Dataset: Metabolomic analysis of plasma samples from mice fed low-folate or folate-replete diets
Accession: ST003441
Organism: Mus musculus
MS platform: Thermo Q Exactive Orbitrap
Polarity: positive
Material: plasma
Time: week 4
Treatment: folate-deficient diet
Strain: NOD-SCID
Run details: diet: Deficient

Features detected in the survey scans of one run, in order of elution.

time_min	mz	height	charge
6.46	181.097	6.6e4	-
6.48	212.013	3.4e5	-
6.48	820.266	3.4e5	1
6.48	145.986	3.0e5	-
6.48	190.074	1.9e5	-
6.48	804.551	1.4e5	-
6.48	90.066	1.3e5	-
6.48	190.098	1.1e5	-
6.48	524.216	8.7e4	-
6.48	222.113	7.6e4	-
6.48	757.555	4.8e4	-
6.50	282.119	4.1e5	-
6.50	207.104	2.4e5	-
6.50	421.200	1.1e5	-
6.50	91.054	9.7e4	-
6.50	773.586	8.8e4	-
6.52	237.911	3.4e5	-
6.52	243.149	8.6e4	-
6.52	289.053	6.6e4	-
6.52	220.182	6.5e4	-
6.54	176.128	9.1e4	-
6.54	192.138	6.7e4	-
6.54	169.134	6.6e4	-
6.54	166.053	6.6e4	-
6.54	113.090	6.2e4	-
6.56	139.076	8.2e4	-
6.56	139.087	7.7e4	-
6.56	401.247	7.1e4	-
6.58	103.955	4.0e5	-
6.58	212.178	3.2e5	-
6.58	231.170	2.9e5	-
6.58	218.175	2.0e5	-
6.58	212.078	1.9e5	-
6.58	226.107	1.0e5	-
6.58	161.096	9.4e4	-
6.58	227.139	8.7e4	-
6.58	188.091	6.8e4	-
6.58	74.068	6.4e4	-
6.60	212.109	3.0e5	-
6.60	213.123	2.5e5	-
6.60	124.039	7.1e4	-
6.60	336.193	6.6e4	-
6.60	125.096	6.4e4	-
6.62	212.015	3.1e5	-
6.62	126.055	1.3e5	-
6.62	195.088	9.5e4	-
6.62	701.558	8.6e4	-
6.62	497.134	8.1e4	-
6.62	209.069	7.1e4	-
6.62	231.134	6.3e4	-
6.62	456.184	6.1e4	-
6.62	145.979	5.1e4	-
6.64	189.087	3.8e5	-
6.64	144.066	1.5e5	-
6.64	172.061	1.4e5	-
6.64	151.112	8.7e4	-
6.64	271.167	7.9e4	-
6.64	183.102	7.7e4	-
6.64	222.097	7.4e4	-
6.64	657.202	6.8e4	-
6.64	121.028	6.4e4	-
6.64	338.342	6.1e4	-
6.64	763.595	5.8e4	-
6.66	423.183	3.8e5	1
6.66	212.077	1.5e5	-
6.66	192.131	1.2e5	-
6.66	312.120	1.2e5	-
6.66	196.072	1.0e5	-
6.66	199.064	9.8e4	-
6.66	130.061	8.9e4	-
6.66	251.047	8.4e4	-
6.66	165.102	7.8e4	-
6.66	182.085	7.0e4	-
6.66	136.087	6.4e4	-
6.66	71.085	6.0e4	-
6.66	828.550	5.2e4	-
6.68	211.069	1.9e5	-
6.68	186.076	8.2e4	-
6.68	144.993	6.3e4	-
6.68	689.558	5.7e4	-
6.70	152.047	3.7e5	-
6.70	487.178	1.3e5	-
6.70	176.092	9.3e4	-
6.70	836.544	6.2e4	-
6.70	181.097	5.9e4	-
6.72	138.055	3.8e5	-
6.72	136.043	1.4e5	-
6.72	142.098	1.2e5	-
6.72	322.910	7.2e4	-
6.72	87.175	4.9e4	-
6.74	455.180	3.0e5	-
6.74	229.155	1.6e5	-
6.74	171.076	1.1e5	-
6.74	228.134	7.7e4	-
6.74	212.164	7.1e4	-
6.74	439.210	6.6e4	-
6.74	107.070	5.9e4	-
6.74	113.060	5.9e4	-
6.74	237.171	5.8e4	-
6.76	182.067	1.5e5	-
6.76	961.966	1.2e5	-
6.76	434.334	1.2e5	-
6.76	204.087	1.1e5	-
6.76	84.508	8.2e4	-
6.76	169.097	7.9e4	-
6.76	159.113	6.6e4	-
6.76	134.060	6.5e4	-
6.76	812.671	5.8e4	-
6.76	168.066	4.6e4	-
6.78	150.113	3.1e5	-
6.78	212.016	2.7e5	-
6.78	405.199	2.7e5	-
6.78	266.075	2.3e5	-
6.78	129.066	1.5e5	-
6.78	84.396	8.8e4	-
6.78	86.951	7.9e4	-
6.78	227.103	7.5e4	-
6.78	306.138	6.1e4	-
6.80	290.035	1.0e5	-
6.80	837.614	8.6e4	-
6.82	244.079	1.3e5	-
6.82	790.620	1.0e5	-
6.82	229.199	9.6e4	-
6.82	180.077	8.6e4	-
6.82	167.034	7.7e4	-
6.82	161.092	7.6e4	-
6.82	225.123	6.3e4	-
6.82	197.129	5.9e4	-
6.82	167.101	5.5e4	-
6.82	136.108	4.3e4	-
6.84	305.134	3.9e5	-
6.84	286.076	2.2e5	-
6.84	113.107	1.2e5	-
6.84	241.999	1.1e5	-
6.84	166.108	1.1e5	-
6.84	90.066	9.7e4	-
6.84	87.511	8.7e4	-
6.84	615.184	6.1e4	-
6.86	172.116	3.6e5	-
6.86	212.012	3.4e5	-
6.86	140.048	3.1e5	-
6.86	204.134	2.9e5	-
6.86	291.031	2.5e5	-
6.86	261.121	1.9e5	-
6.86	729.870	1.5e5	2
6.86	250.988	1.4e5	-
6.86	234.918	1.3e5	-
6.86	249.185	9.2e4	-
6.86	96.064	9.0e4	-
6.86	84.396	8.9e4	-
6.86	123.117	7.5e4	-
6.86	227.064	7.4e4	-
6.86	200.165	6.9e4	-
6.86	212.068	6.8e4	-
6.86	212.139	6.7e4	-
6.86	179.064	6.6e4	-
6.86	127.106	4.8e4	-
6.88	114.055	2.6e5	-
6.88	134.081	2.3e5	-
6.88	228.123	8.2e4	-
6.88	122.043	8.0e4	-
6.88	246.134	7.8e4	-
6.88	93.045	7.8e4	-
6.88	198.088	6.5e4	-
6.88	147.077	5.4e4	-
6.88	149.027	4.9e4	-
6.90	188.128	2.1e5	-
6.90	159.077	1.5e5	-
6.90	218.114	1.2e5	-
6.90	280.139	1.1e5	-
6.90	154.123	7.5e4	-
6.90	217.068	7.5e4	-
6.90	168.102	6.6e4	-
6.90	155.082	6.3e4	-
6.90	151.050	4.8e4	-
6.92	758.644	7.4e4	-
6.92	524.216	6.5e4	-
6.92	395.919	5.3e4	-
6.92	149.020	5.3e4	-
6.92	102.063	4.8e4	-
6.92	71.086	4.6e4	-
6.94	201.087	2.1e5	-
6.94	240.096	1.2e5	-
6.94	168.077	8.1e4	-
6.94	98.060	5.8e4	-
6.94	827.264	5.6e4	-
6.96	74.024	1.6e5	-
6.96	245.077	1.3e5	-
6.96	132.066	8.0e4	-
6.96	113.090	7.4e4	-
6.96	177.055	5.8e4	-
6.96	124.112	5.7e4	-
6.96	257.165	5.3e4	-
6.96	315.158	4.4e4	-
6.98	187.058	3.6e5	-
6.98	980.909	1.5e5	-
6.98	209.056	9.8e4	-
6.98	153.091	7.9e4	-
6.98	478.146	7.9e4	-
6.98	166.053	5.9e4	-
